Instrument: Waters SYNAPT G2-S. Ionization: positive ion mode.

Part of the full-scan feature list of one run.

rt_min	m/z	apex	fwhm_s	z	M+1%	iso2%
0.76	171.077	2.5e3	17	-	-	-
0.76	197.053	2.1e3	17	-	-	-
0.76	219.048	1.4e3	20	-	-	-
0.76	332.095	1.3e3	20	-	-	-
0.84	184.096	2.9e3	17	-	-	-
0.84	156.102	2.9e3	13	-	-	-
0.84	276.071	2.7e3	13	-	-	-
0.84	110.060	2.7e3	29	-	-	-
0.84	152.071	2.4e3	29	-	-	-
0.84	192.034	2.2e3	13	-	-	-
0.84	176.128	2.1e3	13	-	-	-
0.84	123.056	1.8e3	20	-	-	-
0.84	197.092	1.5e3	17	-	-	-
0.84	223.020	1.5e3	24	-	-	-
0.84	225.087	1.4e3	13	-	-	-
0.84	211.107	1.1e3	13	-	-	-
0.90	142.939	2.9e3	17	-	-	-
0.90	255.096	2.8e3	17	-	-	-
0.90	185.042	2.7e3	20	-	-	-
0.98	212.007	3.1e3	15	-	-	-
0.98	274.073	1.9e3	12	-	-	-
0.98	451.007	1.9e3	20	-	-	-
1.04	288.144	3.1e3	24	-	-	-
1.04	201.038	3.0e3	15	-	-	-
1.04	539.194	2.1e3	16	-	-	-
1.04	132.045	2.0e3	12	-	-	-
1.04	197.006	1.5e3	20	-	-	-
1.04	223.106	1.4e3	20	-	-	-
1.04	173.961	1.1e3	25	-	-	-
1.04	450.036	8.5e2	15	-	-	-
1.04	186.992	8.3e2	20	-	-	-
1.04	261.988	8.2e2	25	-	-	-
1.04	145.967	7.6e2	28	-	-	-
1.10	265.085	2.9e3	12	-	-	-
1.10	396.149	1.2e3	16	-	-	-
1.10	219.080	9.6e2	28	-	-	-
1.18	233.114	3.1e3	16	-	-	-
1.18	360.032	3.0e3	13	-	-	-
1.18	143.034	2.1e3	20	-	-	-
1.18	317.084	1.3e3	23	-	-	-
1.18	283.074	8.6e2	23	-	-	-
1.18	293.055	6.5e2	21	-	-	-
1.24	165.066	3.0e3	21	-	-	-
1.24	157.014	2.9e3	23	-	-	-
1.24	323.074	2.8e3	20	-	-	-
1.24	442.106	2.6e3	16	-	-	-
1.24	173.056	2.4e3	16	-	-	-
1.24	256.094	2.3e3	16	-	-	-
1.24	310.101	2.1e3	16	-	-	-
1.24	230.047	2.0e3	16	-	-	-
1.24	224.102	1.2e3	12	-	-	-
1.24	281.075	9.3e2	20	-	-	-
1.32	238.960	2.8e3	16	-	-	-
1.32	111.056	2.5e3	28	-	-	-
1.32	136.932	2.3e3	43	-	-	-
1.32	224.053	2.3e3	21	-	-	-
1.32	244.155	1.9e3	16	-	-	-
1.32	115.039	6.3e2	20	-	-	-
1.32	127.019	3.7e2	20	-	-	-
1.37	185.092	3.1e3	16	-	-	-
1.37	217.017	2.3e3	13	-	-	-
1.37	173.044	2.1e3	16	-	-	-
1.37	185.042	1.9e3	16	-	-	-
1.37	284.074	1.6e3	28	-	-	-
1.37	176.068	1.6e3	20	-	-	-
1.37	234.043	1.3e3	23	-	-	-
1.37	267.003	1.0e3	20	-	-	-
1.37	242.102	9.4e2	21	-	-	-
1.37	256.118	8.8e2	28	-	-	-
1.37	154.086	7.5e2	25	-	-	-
1.37	191.018	6.5e2	23	-	-	-
1.37	202.072	5.3e2	25	-	-	-
1.37	144.992	5.2e2	20	-	-	-
1.37	217.082	3.6e2	20	-	-	-
1.45	234.085	3.1e3	15	-	-	-
1.45	195.077	3.1e3	15	-	-	-
1.45	104.071	3.0e3	16	-	-	-
1.45	173.079	2.6e3	15	-	-	-
1.45	143.082	1.8e3	25	-	-	-
1.45	140.047	1.3e3	15	-	-	-
1.45	137.988	9.7e2	41	-	-	-
1.45	169.017	8.3e2	20	-	-	-
1.45	259.073	7.7e2	20	-	-	-
1.45	168.082	5.4e2	15	-	-	-
1.51	167.031	3.1e3	16	-	-	-
1.51	230.080	2.9e3	16	-	-	-
1.51	359.037	2.3e3	16	-	-	-
1.51	199.059	2.2e3	28	-	-	-
1.51	250.960	1.9e3	15	-	-	-
1.51	229.098	1.9e3	37	-	-	-
1.51	157.098	1.8e3	28	-	-	-
1.51	273.095	1.4e3	20	-	-	-
1.51	164.986	1.3e3	16	-	-	-
1.51	186.056	1.3e3	28	-	-	-
1.57	159.066	3.0e3	24	-	-	-
1.57	155.082	2.2e3	15	-	-	-
1.57	175.108	1.5e3	36	-	-	-
1.57	195.912	7.8e2	28	-	-	-
1.57	182.997	5.4e2	28	-	-	-
1.57	280.098	5.3e2	20	-	-	-
1.65	135.030	3.0e3	20	-	-	-
1.65	265.084	2.3e3	16	-	-	-
1.65	201.037	2.2e3	20	-	-	-
1.65	270.095	1.3e3	40	-	-	-
1.65	182.093	1.1e3	33	-	-	-
1.65	113.964	1.1e3	48	-	-	-
1.65	309.082	4.5e2	36	-	-	-
1.71	173.078	2.4e3	13	-	-	-
1.71	341.047	1.7e3	20	-	-	-
1.71	248.058	1.3e3	17	-	-	-
1.79	279.095	3.1e3	37	-	-	-
1.79	319.089	3.0e3	20	-	-	-
1.79	222.075	2.9e3	29	-	-	-
1.79	332.112	1.8e3	28	-	-	-
1.79	254.081	1.8e3	20	-	-	-
1.79	182.058	1.6e3	36	-	-	-
1.85	140.070	3.1e3	29	-	-	-
1.85	366.176	3.1e3	17	-	-	-
1.85	375.186	2.7e3	20	-	-	-
1.85	314.085	2.5e3	36	-	-	-
1.85	311.072	1.9e3	25	-	-	-
1.85	240.123	1.6e3	17	-	-	-
1.85	202.050	1.5e3	20	-	-	-
1.85	137.071	1.2e3	17	-	-	-
1.93	288.088	2.5e3	32	-	-	-
1.93	170.082	2.3e3	12	-	-	-
1.93	126.055	2.1e3	17	-	-	-
1.93	178.086	1.5e3	32	-	-	-
1.99	224.092	2.5e3	33	-	-	-
1.99	286.072	2.2e3	69	-	-	-
1.99	241.068	2.1e3	16	-	-	-
1.99	368.098	1.9e3	29	-	-	-
1.99	211.144	1.8e3	78	-	-	-
1.99	158.082	1.5e3	36	-	-	-
1.99	243.079	1.5e3	37	-	-	-
1.99	167.118	1.5e3	29	-	-	-
1.99	127.051	1.4e3	29	-	-	-
1.99	316.083	1.3e3	24	-	-	-
2.05	163.039	3.0e3	33	-	-	-
2.05	204.067	2.9e3	29	-	-	-
2.05	145.064	2.8e3	45	-	-	-
2.13	236.092	3.1e3	37	-	-	-
2.13	243.120	2.9e3	16	-	-	-
2.13	123.081	2.8e3	36	-	-	-
2.13	240.122	2.4e3	29	-	-	-
2.13	122.061	2.3e3	37	-	-	-
2.13	206.081	1.3e3	33	-	-	-
2.19	181.086	2.9e3	49	-	-	-
2.19	443.151	2.1e3	58	-	-	-
2.27	205.122	3.0e3	37	-	-	-
2.27	121.102	2.8e3	69	-	-	-
2.27	343.138	2.4e3	53	-	-	-
2.27	205.084	2.4e3	46	-	-	-
2.27	355.100	2.0e3	20	-	-	-
2.27	175.112	1.9e3	74	-	-	-
2.27	441.136	1.7e3	65	-	-	-
2.27	177.091	1.5e3	37	-	-	-
2.33	320.116	2.5e3	36	-	-	-
2.33	147.117	2.1e3	74	-	-	-
2.33	161.060	2.0e3	54	-	-	-
2.33	170.095	1.7e3	52	-	-	-
2.41	290.196	2.6e3	20	-	-	-
2.41	298.071	2.1e3	34	-	-	-
2.41	473.198	1.4e3	17	-	-	-
2.47	247.096	3.1e3	24	-	-	-
2.47	173.132	3.0e3	29	-	-	-
2.47	219.101	2.6e3	29	-	-	-
2.47	157.103	2.5e3	24	-	-	-
2.47	255.120	2.2e3	54	-	-	-
2.47	225.149	2.0e3	20	-	-	-
2.47	153.091	1.9e3	42	-	-	-
2.47	328.118	1.8e3	17	-	-	-
2.47	273.131	1.8e3	29	-	-	-
2.47	419.094	1.7e3	49	-	-	-
2.47	421.144	1.6e3	37	-	-	-
2.47	471.183	1.5e3	94	-	-	-
2.47	233.154	1.4e3	54	-	-	-
2.53	189.091	2.9e3	41	-	-	-
2.53	161.096	2.3e3	66	-	-	-
2.53	249.147	2.2e3	16	-	-	-
2.53	325.161	1.8e3	49	-	-	-
2.53	441.148	1.6e3	29	-	-	-
2.53	351.142	1.6e3	71	-	-	-
2.53	209.154	1.3e3	37	-	-	-
2.53	175.075	8.1e2	57	-	-	-
2.61	133.065	3.1e3	54	-	-	-
2.61	235.132	2.7e3	41	-	-	-
2.61	135.117	2.5e3	37	-	-	-
2.61	291.121	2.4e3	37	-	-	-
2.61	109.102	1.7e3	57	-	-	-
2.61	295.115	1.6e3	40	-	-	-
2.61	379.173	1.4e3	20	-	-	-
2.61	276.084	1.3e3	20	-	-	-
2.61	335.148	1.2e3	45	-	-	-
2.67	131.086	2.9e3	93	-	-	-
2.67	453.172	2.5e3	32	-	-	-
2.67	413.176	2.0e3	25	-	-	-
2.67	381.186	1.8e3	20	-	-	-
2.67	339.177	1.6e3	42	-	-	-
2.75	271.097	3.0e3	49	-	-	-
2.75	315.127	2.2e3	32	-	-	-
2.75	331.135	2.0e3	37	-	-	-
2.75	355.173	1.9e3	29	-	-	-
2.75	487.214	1.8e3	17	-	-	-
2.75	339.142	1.5e3	49	-	-	-
2.75	278.100	1.1e3	25	-	-	-
2.75	403.098	9.6e2	17	-	-	-
2.75	279.158	8.2e2	57	-	-	-
2.75	426.146	6.1e2	45	-	-	-
2.81	262.105	2.7e3	24	-	-	-
2.81	161.133	2.0e3	65	-	-	-
2.81	173.097	1.8e3	61	-	-	-
2.81	346.131	1.8e3	25	-	-	-
2.81	201.164	1.7e3	57	-	-	-
2.81	455.188	1.5e3	64	-	-	-
2.89	163.112	1.9e3	57	-	-	-
2.89	145.031	1.7e3	32	-	-	-
2.89	267.157	1.4e3	29	-	-	-
2.89	181.123	1.1e3	29	-	-	-
2.89	413.140	1.1e3	40	-	-	-
2.89	414.269	9.3e2	94	-	-	-
2.89	393.153	8.6e2	49	-	-	-
2.95	337.162	2.4e3	54	-	-	-
2.95	456.190	2.2e3	32	-	-	-
2.95	277.142	2.0e3	29	-	-	-
2.95	245.116	1.3e3	24	-	-	-
2.95	194.118	1.0e3	85	-	-	-
2.95	296.155	8.6e2	28	-	-	-
2.95	321.169	6.2e2	49	-	-	-
3.01	235.095	2.2e3	24	-	-	-
3.01	293.148	2.1e3	25	-	-	-
3.01	111.081	1.6e3	20	-	-	-
3.01	396.168	1.1e3	20	-	-	-
3.01	301.072	1.0e3	37	-	-	-
3.01	263.126	9.4e2	78	-	-	-
3.01	201.956	9.0e2	142	-	-	-
3.01	485.197	7.0e2	45	-	-	-
3.09	297.167	2.3e3	25	-	-	-
3.09	199.149	2.1e3	24	-	-	-
3.09	159.117	2.0e3	74	-	-	-
3.09	337.125	1.4e3	49	-	-	-
3.09	451.158	1.3e3	28	-	-	-
3.09	171.117	1.3e3	54	-	-	-
3.09	203.180	7.2e2	45	-	-	-
3.09	428.160	6.2e2	40	-	-	-
3.14	388.232	2.5e3	20	-	-	-
3.14	287.126	2.5e3	37	-	-	-
3.14	253.141	2.0e3	62	-	-	-
3.14	219.138	1.6e3	77	-	-	-
3.14	467.153	1.6e3	37	-	-	-
3.14	307.152	1.1e3	60	-	-	-
3.14	302.142	8.3e2	33	-	-	-
3.14	208.102	8.3e2	37	-	-	-
3.14	215.143	7.5e2	57	-	-	-
3.14	349.128	6.7e2	28	-	-	-
3.22	252.123	2.2e3	21	-	-	-
3.22	134.061	1.5e3	53	-	-	-
3.22	333.098	1.0e3	20	-	-	-
3.22	219.174	9.0e2	97	-	-	-
3.28	424.164	1.0e3	40	-	-	-
3.28	411.233	6.2e2	41	-	-	-
3.36	219.065	2.6e3	37	-	-	-
3.36	146.061	2.5e3	25	-	-	-
3.36	501.174	2.5e3	12	-	-	-
3.36	374.253	2.5e3	28	-	-	-
3.36	279.120	2.4e3	20	-	-	-
3.36	289.103	1.1e3	24	-	-	-
3.36	261.110	1.0e3	37	-	-	-
3.36	149.024	7.1e2	24	-	-	-
3.36	159.081	6.6e2	45	-	-	-
3.36	131.050	5.3e2	20	-	-	-
3.42	231.101	2.3e3	24	-	-	-
3.42	273.166	2.1e3	17	-	-	-
3.42	327.105	1.7e3	40	-	-	-
3.42	229.142	1.7e3	25	-	-	-
3.42	293.173	1.6e3	69	-	-	-
3.42	306.169	1.6e3	12	-	-	-
3.42	221.154	1.1e3	60	-	-	-
3.48	203.071	2.7e3	15	-	-	-
3.48	277.105	2.5e3	28	-	-	-
3.48	301.118	1.4e3	28	-	-	-
3.48	123.117	9.3e2	105	-	-	-
3.48	409.218	6.7e2	57	-	-	-
3.48	217.031	6.0e2	28	-	-	-
3.56	397.113	2.7e3	20	-	-	-
3.56	448.253	2.5e3	20	-	-	-
3.56	455.223	2.4e3	40	-	-	-
3.56	125.097	1.7e3	33	-	-	-
3.56	445.166	1.2e3	33	-	-	-
3.56	371.167	1.0e3	48	-	-	-
3.56	156.043	5.8e2	116	-	-	-
3.56	220.112	4.1e2	53	-	-	-
3.62	239.125	2.8e3	20	-	-	-
3.62	309.168	2.1e3	25	-	-	-
3.62	136.932	1.1e3	114	-	-	-
3.62	181.122	8.3e2	28	-	-	-
3.62	251.164	6.7e2	53	-	-	-
3.62	144.993	6.2e2	50	-	-	-
3.62	181.933	5.8e2	149	-	-	-
3.70	316.212	3.0e3	20	-	-	-
3.70	394.195	2.4e3	28	-	-	-
3.70	144.081	1.4e3	44	-	-	-
3.70	321.166	9.9e2	24	-	-	-
3.70	395.204	9.7e2	33	-	-	-
3.70	357.152	8.0e2	57	-	-	-
3.70	368.141	6.3e2	20	-	-	-
3.75	267.157	2.5e3	20	-	-	-
3.75	365.121	2.5e3	25	-	-	-
3.75	231.101	2.0e3	28	-	-	-
3.75	305.136	1.6e3	24	-	-	-
3.75	195.100	1.4e3	48	-	-	-
3.75	401.141	1.0e3	48	-	-	-
3.75	209.928	4.2e2	48	-	-	-
3.83	209.153	3.0e3	17	-	-	-
3.83	514.075	1.6e3	20	-	-	-
3.83	203.107	1.6e3	48	-	-	-
3.83	153.055	1.5e3	20	-	-	-
3.83	112.956	9.9e2	214	-	-	-
3.83	165.127	6.6e2	25	-	-	-
3.83	209.939	4.8e2	60	-	-	-
3.89	313.161	2.6e3	45	-	-	-
3.89	263.089	1.8e3	17	-	-	-
3.89	281.101	1.3e3	28	-	-	-
3.89	229.083	7.8e2	32	-	-	-
3.89	110.009	4.6e2	57	-	-	-
3.95	215.106	2.9e3	25	-	-	-
3.95	213.024	2.5e3	15	-	-	-
3.95	421.111	2.4e3	15	-	-	-
3.95	389.122	1.9e3	12	-	-	-
3.95	505.129	1.8e3	20	-	-	-
3.95	327.135	1.5e3	20	-	-	-
3.95	175.076	7.1e2	45	-	-	-
3.95	332.094	2.6e2	35	-	-	-
4.03	199.180	2.0e3	20	-	-	-
4.03	173.133	1.4e3	20	-	-	-
4.03	317.136	1.0e3	45	-	-	-
4.03	287.100	8.7e2	53	-	-	-
4.03	315.123	7.5e2	28	-	-	-
4.09	235.132	2.5e3	16	-	-	-
4.09	217.032	1.0e3	48	-	-	-
4.09	325.128	6.5e2	45	-	-	-
4.17	454.206	2.8e3	28	-	-	-
4.17	235.169	1.9e3	16	-	-	-
4.17	399.163	1.9e3	21	-	-	-
4.17	469.204	1.6e3	16	-	-	-
4.17	411.125	8.0e2	21	-	-	-
4.17	191.940	6.6e2	85	-	-	-
4.17	147.081	5.8e2	23	-	-	-
4.17	282.222	3.5e2	45	-	-	-
4.17	101.940	3.4e2	48	-	-	-
4.17	477.173	3.3e2	41	-	-	-
4.23	133.065	3.1e3	16	-	-	-
4.23	140.069	2.5e3	93	-	-	-
4.23	449.140	2.3e3	16	-	-	-
4.23	287.090	2.1e3	16	-	-	-
4.23	261.112	1.8e3	28	-	-	-
4.23	523.253	1.7e3	28	-	-	-
4.23	182.058	1.4e3	16	-	-	-
4.23	393.189	7.2e2	25	-	-	-
4.23	349.091	6.4e2	36	-	-	-
4.23	261.148	3.5e2	28	-	-	-
4.30	457.203	3.1e3	43	-	-	-
4.30	435.198	1.4e3	25	-	-	-
4.36	479.188	7.3e2	32	-	-	-
4.36	265.140	6.6e2	53	-	-	-
4.36	323.182	2.8e2	65	-	-	-
4.42	132.081	2.2e3	15	-	-	-
4.42	173.096	1.6e3	15	-	-	-
4.42	289.103	1.2e3	43	-	-	-
4.42	215.017	7.7e2	36	-	-	-
4.42	505.239	5.8e2	23	-	-	-
4.42	307.153	4.6e2	37	-	-	-
4.50	163.112	2.9e3	20	-	-	-
4.50	201.128	2.7e3	20	-	-	-
4.50	199.021	2.6e3	32	-	-	-
4.50	159.117	2.4e3	17	-	-	-
4.50	165.127	2.4e3	13	-	-	-
4.50	413.141	2.1e3	20	-	-	-
4.50	143.086	2.1e3	28	-	-	-
4.50	171.081	2.0e3	17	-	-	-
4.50	290.139	2.0e3	12	-	-	-
4.50	131.086	2.0e3	17	-	-	-
4.50	128.063	1.8e3	20	-	-	-
4.50	209.116	1.8e3	17	-	-	-
4.50	183.117	1.5e3	32	-	-	-
4.50	187.112	1.4e3	45	-	-	-
4.50	229.155	1.3e3	23	-	-	-
4.50	181.123	1.3e3	25	-	-	-
4.50	145.016	1.1e3	25	-	-	-
4.50	159.081	1.1e3	37	-	-	-
4.50	217.123	1.0e3	53	-	-	-
4.50	141.071	9.6e2	17	-	-	-
4.50	213.128	8.8e2	32	-	-	-
4.50	171.117	7.8e2	32	-	-	-
4.50	339.177	6.7e2	81	-	-	-
4.50	169.101	6.0e2	52	-	-	-
4.50	411.236	5.8e2	68	-	-	-
4.50	199.112	5.6e2	35	-	-	-
4.50	167.087	4.1e2	56	-	-	-
4.56	147.117	2.9e3	17	-	-	-
